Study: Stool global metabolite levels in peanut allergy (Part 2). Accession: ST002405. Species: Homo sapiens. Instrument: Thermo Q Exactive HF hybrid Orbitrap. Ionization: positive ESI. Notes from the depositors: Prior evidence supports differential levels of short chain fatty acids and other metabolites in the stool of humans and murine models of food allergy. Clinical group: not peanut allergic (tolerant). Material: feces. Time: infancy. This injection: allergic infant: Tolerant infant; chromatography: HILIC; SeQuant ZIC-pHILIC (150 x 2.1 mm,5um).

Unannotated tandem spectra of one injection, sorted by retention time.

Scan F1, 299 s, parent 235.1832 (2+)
m/z: 70.0659 81.0454 82.0532 83.0611 93.0453 110.0717 138.0662 154.0740 162.1028 166.0610 207.1234 217.1096
rel_int: 367 109 273 198 145 1000 36 33 95 107 102 30

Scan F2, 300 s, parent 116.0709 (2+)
m/z: 55.0187 55.0551 56.0503 57.0342 58.9397 70.0659 71.0499 96.2289 98.0606 99.0445 116.0710
rel_int: 188 88 21 39 8 273 114 7 360 56 1000

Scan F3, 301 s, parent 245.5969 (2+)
m/z: 76.6202 76.6274 79.9733 79.9848 80.0039 83.6209 87.4246 87.4410 94.0419 95.0495 96.2172 105.8273 107.8712 111.2775 120.0461 125.0057 154.0421 164.8519 170.0631 186.0491 223.0676 245.5964
rel_int: 39 35 47 40 43 39 36 35 317 57 38 37 39 37 147 122 107 39 38 249 1000 43

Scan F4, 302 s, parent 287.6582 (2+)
m/z: 88.0221 95.0498 96.0813 106.0655 120.0809 124.0760 125.0063 127.0215 145.0427 145.0757 147.5674 159.0918 166.0863 192.1016 194.5881 217.1167 219.1129 256.1222 278.6517 291.1721 383.1964 388.1684
rel_int: 93 67 85 97 85 1000 55 63 108 38 84 80 385 62 396 98 484 415 294 57 76 251

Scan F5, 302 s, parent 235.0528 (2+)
m/z: 56.0504 70.0660 81.0455 82.0533 83.0610 93.0454 110.0717 121.0402 138.0663 154.0737 162.1027 166.0611 207.1242 217.1086
rel_int: 26 390 100 251 202 152 1000 31 30 26 107 92 101 31

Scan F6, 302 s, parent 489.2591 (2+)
m/z: 70.0659 82.0533 83.0610 93.0453 110.0717 235.1190
rel_int: 83 54 33 27 203 1000

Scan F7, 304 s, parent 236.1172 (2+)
m/z: 70.0660 71.0693 81.0455 82.0486 82.0533 83.0565 83.0612 84.0644 93.0453 94.0485 110.0717 111.0753 163.1065 166.0617 167.0645 208.1270
rel_int: 460 209 116 48 296 116 259 112 164 105 1000 660 101 51 71 129

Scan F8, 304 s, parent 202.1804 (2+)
m/z: 57.0709 58.0661 60.0454 62.0610 70.6938 76.2377 79.0551 79.5675 79.5899 83.1536 84.0815 85.0657 86.0972 87.0196 102.0918 107.0501 124.0758 125.0601 142.0864 160.0969 184.0977 202.1803
rel_int: 14 29 16 76 10 11 13 10 13 11 40 32 42 10 219 17 11 14 40 34 27 1000

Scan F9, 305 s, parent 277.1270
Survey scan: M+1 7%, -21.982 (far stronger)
m/z: 236.1221 277.1271
rel_int: 17 1000

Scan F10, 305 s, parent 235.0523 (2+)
m/z: 70.0659 81.0455 82.0533 83.0611 93.0453 110.0717 138.0665 162.1029 166.0612 207.1241 217.1078
rel_int: 353 98 289 207 165 1000 29 78 87 97 31

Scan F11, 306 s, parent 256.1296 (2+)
m/z: 70.0659 71.0692 85.0766 98.0606 99.0637 117.0484 124.0762 125.0711 126.0747 166.0975 168.1216 195.1133 196.1162 212.1031 238.1193 239.1219 256.1277
rel_int: 213 92 29 59 41 47 23 53 47 71 34 61 356 131 39 1000 183

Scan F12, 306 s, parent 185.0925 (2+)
m/z: 60.0452 68.0501 70.0659 79.4454 79.5131 79.5685 81.5743 83.1433 86.0607 86.0969 86.3573 86.9707 91.0624 98.0606 121.7768 125.0712 137.0710 139.0865 140.0704 157.0975 167.0806 185.0923
rel_int: 116 12 510 12 11 12 11 11 18 38 12 13 12 81 13 47 51 50 15 178 66 1000

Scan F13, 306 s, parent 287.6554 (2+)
m/z: 79.0549 81.0580 88.0221 95.0498 96.0813 106.0657 120.0811 124.0760 125.0058 145.0432 147.5673 159.0916 160.0996 166.0867 194.5884 217.1166 219.1130 256.1222 278.6514 291.1699 383.1942 388.1695
rel_int: 58 58 96 67 91 61 89 1000 70 133 112 89 62 422 399 61 437 450 342 62 96 241

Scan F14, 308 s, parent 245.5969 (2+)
m/z: 75.8671 79.1258 79.1493 79.2022 82.7059 82.7620 86.4808 86.4863 86.5077 86.5683 90.6412 94.0418 94.9420 120.0457 125.0055 154.0406 159.0493 163.0466 186.0492 186.0803 223.0674 257.6364
rel_int: 42 49 37 47 38 36 38 39 52 43 39 231 46 46 49 57 35 51 166 37 1000 35

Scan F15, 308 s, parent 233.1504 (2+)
m/z: 56.0506 69.0708 70.0661 74.0608 81.0455 83.3567 86.0971 87.2308 87.2570 87.3104 96.2225 108.0562 120.0660 132.1017 136.0509 153.1048 177.1140 187.1448 197.1349 205.1085 215.1400 233.1494
rel_int: 65 30 86 400 95 24 1000 21 25 23 21 88 75 127 66 28 25 102 22 186 116 211

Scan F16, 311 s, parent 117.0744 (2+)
m/z: 55.0187 55.0552 56.0221 56.0584 57.0343 57.0537 58.0377 59.0500 70.0661 70.6883 71.0692 72.0533 74.0258 74.0634 77.1181 77.2091 80.5052 80.6082 84.2306 99.0639 107.8672 117.0745
rel_int: 87 30 147 67 13 12 28 33 41 11 176 53 11 11 12 11 13 12 11 364 14 1000

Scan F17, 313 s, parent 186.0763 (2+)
m/z: 68.0506 70.0660 84.0454 112.0761 126.0552 140.0707 140.1076 186.0766
rel_int: 57 44 24 304 53 1000 47 282

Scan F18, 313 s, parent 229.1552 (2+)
m/z: 70.0659 86.0972 116.0710 134.0349 139.0865 155.0816 183.1137 211.1082 211.1444 229.1549
rel_int: 1000 176 297 38 83 43 25 434 39 429

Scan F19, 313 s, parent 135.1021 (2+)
m/z: 52.4136 54.4439 57.2828 59.0501 64.4114 72.6721 73.0655 75.8429 76.0129 77.9375 79.2583 81.9104 96.2185 97.3029 111.1500 131.8340 139.1522 153.7762
rel_int: 151 145 169 794 172 217 1000 190 153 233 168 151 204 173 166 206 156 266

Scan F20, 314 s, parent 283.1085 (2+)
m/z: 91.0549 96.0449 115.0547 118.0654 142.0654 143.0733 144.0810 146.0601 188.0707 265.1264 283.1068
rel_int: 52 104 44 286 25 63 58 190 1000 37 132

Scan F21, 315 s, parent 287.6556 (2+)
m/z: 88.0221 96.0813 106.0657 120.0810 124.0760 125.0059 142.5749 145.0432 147.5675 159.0919 162.0917 166.0865 192.1016 194.5882 217.1177 219.1130 240.6008 256.1223 278.6517 291.1703 383.1955 388.1687
rel_int: 93 107 82 86 1000 92 54 134 70 96 62 415 57 409 92 500 61 446 294 74 87 274

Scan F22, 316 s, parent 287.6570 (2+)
m/z: 81.0581 88.0222 95.0497 96.0814 106.0657 120.0811 124.0759 125.0058 132.0813 145.0431 147.5670 159.0917 166.0863 194.5883 217.1171 219.1130 240.6000 256.1223 278.6512 291.1695 383.1964 388.1693
rel_int: 57 94 58 62 69 86 1000 77 55 122 75 97 396 462 97 452 51 468 295 104 92 267

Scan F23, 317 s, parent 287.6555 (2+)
m/z: 79.0550 81.0580 88.0221 96.0814 106.0656 120.0811 124.0760 125.0063 145.0431 147.5676 159.0917 162.0911 166.0865 194.5884 217.1167 219.1129 240.6012 256.1227 278.6516 291.1699 383.1971 388.1688
rel_int: 50 60 105 76 69 83 1000 70 121 90 98 59 359 377 69 465 49 397 236 70 87 253

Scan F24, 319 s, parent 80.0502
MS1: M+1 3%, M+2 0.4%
m/z: 53.0395 80.0502
rel_int: 17 1000

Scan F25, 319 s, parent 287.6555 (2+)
m/z: 81.0343 88.0222 95.0498 96.0813 106.0657 120.0814 124.0760 125.0062 132.0817 145.0432 147.5677 159.0918 162.0922 166.0864 194.5882 217.1173 219.1130 256.1220 278.6514 291.1701 383.1966 388.1689
rel_int: 61 90 65 118 71 103 1000 73 55 131 87 88 61 438 443 88 464 437 275 93 62 276

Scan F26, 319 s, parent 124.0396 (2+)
m/z: 53.0395 78.0346 80.0502 96.0450 124.0396
rel_int: 8 44 153 74 1000

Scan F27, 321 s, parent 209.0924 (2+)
m/z: 70.0660 84.0452 125.0713 181.0974 209.0925
rel_int: 1000 324 96 579 686

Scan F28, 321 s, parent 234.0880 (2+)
m/z: 56.0505 68.0502 74.0609 80.0504 83.0611 86.0972 87.1007 95.0610 118.0660 133.0766 156.1387 160.0870 162.1027 174.1487 188.0827 206.0926 206.1118 216.0772 216.1224 216.1599 217.1071 234.0866
rel_int: 29 225 93 63 27 62 52 640 28 26 60 93 1000 108 99 279 53 117 27 48 24 292

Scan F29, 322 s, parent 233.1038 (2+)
m/z: 56.0504 68.0503 69.0707 70.0660 74.0608 80.3242 81.0454 82.0533 86.0971 108.0562 114.0558 120.0660 125.0713 132.1021 136.0508 137.0711 150.1030 160.0873 187.1437 205.1085 215.1394 233.1037
rel_int: 90 14 32 89 455 12 76 61 509 31 15 33 46 150 119 24 15 25 142 370 68 1000

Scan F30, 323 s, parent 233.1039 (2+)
m/z: 56.0504 57.0343 69.0707 70.0659 74.0608 81.0455 82.0531 86.0971 108.0562 114.0549 119.0602 125.0709 132.1021 136.0508 150.1031 160.0876 169.1341 177.1146 187.1439 205.1086 215.1395 233.1038
rel_int: 91 13 40 81 542 56 65 552 38 15 13 57 180 133 15 33 13 27 169 421 100 1000

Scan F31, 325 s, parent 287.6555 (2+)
m/z: 88.0221 95.0497 96.0814 106.0657 120.0815 124.0759 125.0058 145.0435 145.0762 147.5674 159.0916 162.0918 166.0863 194.5883 217.1171 219.1130 240.6006 256.1223 278.6513 291.1692 383.1958 388.1693
rel_int: 107 65 83 84 104 1000 81 127 63 94 96 80 402 420 130 477 56 490 282 57 90 245

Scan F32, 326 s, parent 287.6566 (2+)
m/z: 81.0581 88.0222 96.0814 106.0657 120.0810 124.0760 125.0062 127.0212 145.0432 147.5674 159.0915 162.0914 166.0864 192.1017 194.5884 217.1166 219.1130 256.1225 278.6512 291.1685 383.1964 388.1691
rel_int: 51 102 92 77 83 1000 72 53 150 60 104 54 415 65 423 122 424 452 352 79 89 279

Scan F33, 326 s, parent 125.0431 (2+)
m/z: 76.1249 78.0348 79.0380 79.3986 79.4683 80.0502 81.0535 83.0615 84.0450 86.3627 86.8573 96.0451 97.0482 107.0608 125.0432
rel_int: 5 7 22 7 7 25 122 25 8 5 6 17 63 17 1000

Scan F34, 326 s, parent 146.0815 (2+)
m/z: 57.0344 58.0660 58.9337 72.0451 77.9400 79.1277 79.1514 79.1673 79.1847 79.2175 79.2709 82.7496 86.5113 86.5583 86.5869 90.0555 94.9947 100.0223 100.0758 128.0497 128.0710 146.0815
rel_int: 169 197 169 234 165 176 146 143 177 187 153 161 155 150 187 893 148 227 240 222 1000 550

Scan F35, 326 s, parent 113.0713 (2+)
m/z: 68.0502 95.0610 113.0713
rel_int: 127 1000 620

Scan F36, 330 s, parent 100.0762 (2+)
m/z: 55.0551 56.0504 57.0707 72.0815 82.0658 100.0762
rel_int: 16 126 6 17 41 1000

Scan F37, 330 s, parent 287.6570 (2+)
m/z: 81.0582 88.0222 95.0499 96.0813 106.0654 120.0813 124.0760 125.0058 132.0812 145.0428 147.5670 159.0914 162.0920 166.0864 194.5883 217.1167 219.1129 256.1224 278.6516 291.1714 383.1974 388.1681
rel_int: 58 95 59 72 77 83 1000 68 61 100 94 84 60 383 416 82 472 391 300 69 74 244

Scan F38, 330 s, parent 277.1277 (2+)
m/z: 79.1239 82.6841 86.4783 94.9219 99.6077 217.7367 236.1207 277.1271
rel_int: 6 5 5 6 6 6 7 1000

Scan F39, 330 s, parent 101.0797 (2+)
m/z: 56.0504 57.0537 70.3787 73.0847 73.1944 73.2246 76.4436 76.4598 77.9375 79.6919 79.8056 79.8179 79.8228 83.0692 83.3893 86.3559 87.2255 87.2393 87.2449 101.0796 105.5430 107.8726
rel_int: 27 73 15 15 15 15 17 17 16 16 23 18 20 26 18 16 21 16 17 1000 16 17

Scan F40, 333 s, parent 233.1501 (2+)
m/z: 56.0504 57.0345 68.0504 69.0706 70.0659 74.0609 81.0457 82.0533 86.0971 101.0715 120.0658 125.0714 132.1022 136.0508 137.0708 150.1033 160.0872 169.1335 187.1440 205.1086 215.1387 233.1485
rel_int: 164 25 26 26 111 1000 64 76 553 23 22 77 334 158 24 24 24 28 336 596 147 439

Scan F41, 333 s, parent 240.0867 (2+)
m/z: 70.0659 77.9381 79.4979 86.8901 94.0660 100.1555 106.0655 108.0448 122.0604 123.0682 126.0554 138.0548 148.0758 150.0552 166.0867 176.0713 192.0656 194.0811 197.1187 204.0664 222.0760 240.0869
rel_int: 34 11 16 11 72 10 12 48 55 172 16 11 17 156 13 34 29 211 44 39 44 1000

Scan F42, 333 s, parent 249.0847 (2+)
m/z: 72.7524 76.0070 79.1854 79.2963 79.3151 79.3217 81.0339 82.7733 86.3586 86.5795 86.7325 87.1002 95.1525 115.0636 116.0669 121.7789 171.0285 185.1370 203.1473 218.1077 231.1422 249.0847
rel_int: 18 19 19 23 23 18 21 21 19 25 22 18 19 22 22 17 29 166 83 17 732 1000

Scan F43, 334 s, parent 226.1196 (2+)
m/z: 70.0659 77.9422 79.2931 79.3861 83.0609 84.0449 86.3584 86.4555 93.0452 96.2259 104.9326 110.0717 115.0868 125.0715 156.0768 180.0654 180.1142 181.0973 208.0605 208.1095 209.0920 226.1202
rel_int: 537 32 31 30 52 240 44 31 45 32 29 522 101 37 433 163 257 301 44 33 1000 716

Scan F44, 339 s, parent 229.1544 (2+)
m/z: 70.0659 71.0692 84.0451 85.0482 86.0971 116.0709 117.0744 118.0754 181.0973 183.1009 209.0921 211.0964 229.1547
rel_int: 1000 55 142 44 71 242 58 89 28 69 41 206 422

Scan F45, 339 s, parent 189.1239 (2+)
m/z: 55.0552 72.0815 76.5733 79.9367 83.5327 86.0971 87.3706 96.2217 115.0399 153.2717 189.1236
rel_int: 120 1000 28 23 22 584 25 22 20 22 86

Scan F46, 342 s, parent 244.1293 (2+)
m/z: 56.0504 58.9336 70.0659 75.8513 75.8559 79.1606 82.6223 84.0451 86.3634 86.5405 90.6307 94.7547 107.8763 110.1828 116.0706 131.8725 134.0604 152.0705 181.0968 209.0920 227.0778 227.1025
rel_int: 42 35 276 35 32 33 27 304 34 29 32 27 37 33 317 29 128 339 35 92 49 1000

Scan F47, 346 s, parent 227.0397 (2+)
m/z: 56.0504 70.0660 84.0451 116.0710 125.0712 181.0973 209.0923
rel_int: 56 887 779 1000 27 394 607

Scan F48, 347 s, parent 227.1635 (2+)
m/z: 56.0504 70.0659 84.0451 116.0710 125.0712 181.0973 209.0923
rel_int: 62 808 770 1000 30 377 514

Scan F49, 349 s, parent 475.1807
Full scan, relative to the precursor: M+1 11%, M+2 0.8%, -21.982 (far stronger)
m/z: 249.0848 475.1796
rel_int: 1000 239

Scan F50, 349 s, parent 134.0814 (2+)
m/z: 56.0504 57.0344 60.0453 74.0608 76.0942 76.1599 79.4355 79.4414 79.5846 83.0087 83.0278 86.3631 86.8141 86.8207 86.8422 87.0154 92.0712 107.8755 110.5253 116.0710 121.7833 134.0814
rel_int: 171 34 193 517 47 35 38 32 36 32 33 35 35 43 39 35 1000 41 32 917 37 131

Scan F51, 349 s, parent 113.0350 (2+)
m/z: 68.0503 70.0295 95.0610 96.0086 113.0350
rel_int: 115 147 1000 110 401

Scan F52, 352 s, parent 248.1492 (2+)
m/z: 68.0504 69.0344 71.0374 81.0342 86.0971 97.0528 99.0444 115.0632 132.1022 166.1235 184.1332 202.1441 212.1285 230.0847 230.1389 248.1494
rel_int: 21 57 20 140 72 58 73 169 27 42 274 197 71 23 1000 227

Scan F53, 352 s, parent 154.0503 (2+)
m/z: 67.0428 68.0139 69.0457 70.0296 73.3646 73.3691 76.5197 76.5246 78.0350 79.8825 79.8878 80.0504 95.0247 95.0613 96.0453 108.0449 110.0607 113.0350 126.0552 131.3715 136.0507 154.0502
rel_int: 8 93 22 10 7 8 9 9 7 9 8 21 134 8 9 55 59 74 96 7 134 1000

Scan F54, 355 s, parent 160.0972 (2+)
m/z: 56.0504 100.0763 114.0554 114.0918 160.0970
rel_int: 37 1000 20 37 51

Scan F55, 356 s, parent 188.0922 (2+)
m/z: 56.0507 68.0507 70.6961 76.5145 77.9427 79.8500 79.8769 83.4608 83.4959 84.0452 86.3642 87.2970 96.0818 111.0448 124.0763 126.0558 128.0706 129.0553 142.0871 146.0609 170.0814 188.0919
rel_int: 76 24 25 23 21 24 22 29 23 335 26 31 146 26 95 22 57 35 112 23 1000 242

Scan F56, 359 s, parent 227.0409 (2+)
m/z: 56.0504 70.0659 84.0451 116.0710 181.0974 209.0923
rel_int: 64 578 666 1000 229 250

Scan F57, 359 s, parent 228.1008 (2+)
m/z: 56.0505 57.0537 70.0660 71.0692 84.0451 85.0484 116.0710 117.0745 181.0978 182.1009 210.0956
rel_int: 74 39 673 423 804 435 1000 876 42 339 441

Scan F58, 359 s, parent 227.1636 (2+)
m/z: 56.0504 70.0659 84.0451 116.0710 181.0974 209.0922
rel_int: 67 608 674 1000 246 213

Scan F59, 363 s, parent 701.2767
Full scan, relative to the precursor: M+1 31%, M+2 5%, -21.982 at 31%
m/z: 249.0848 300.3661 475.1803
rel_int: 1000 26 827

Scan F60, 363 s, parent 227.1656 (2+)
m/z: 56.0503 70.0660 84.0451 116.0710 181.0973 209.0923
rel_int: 29 425 547 1000 212 184
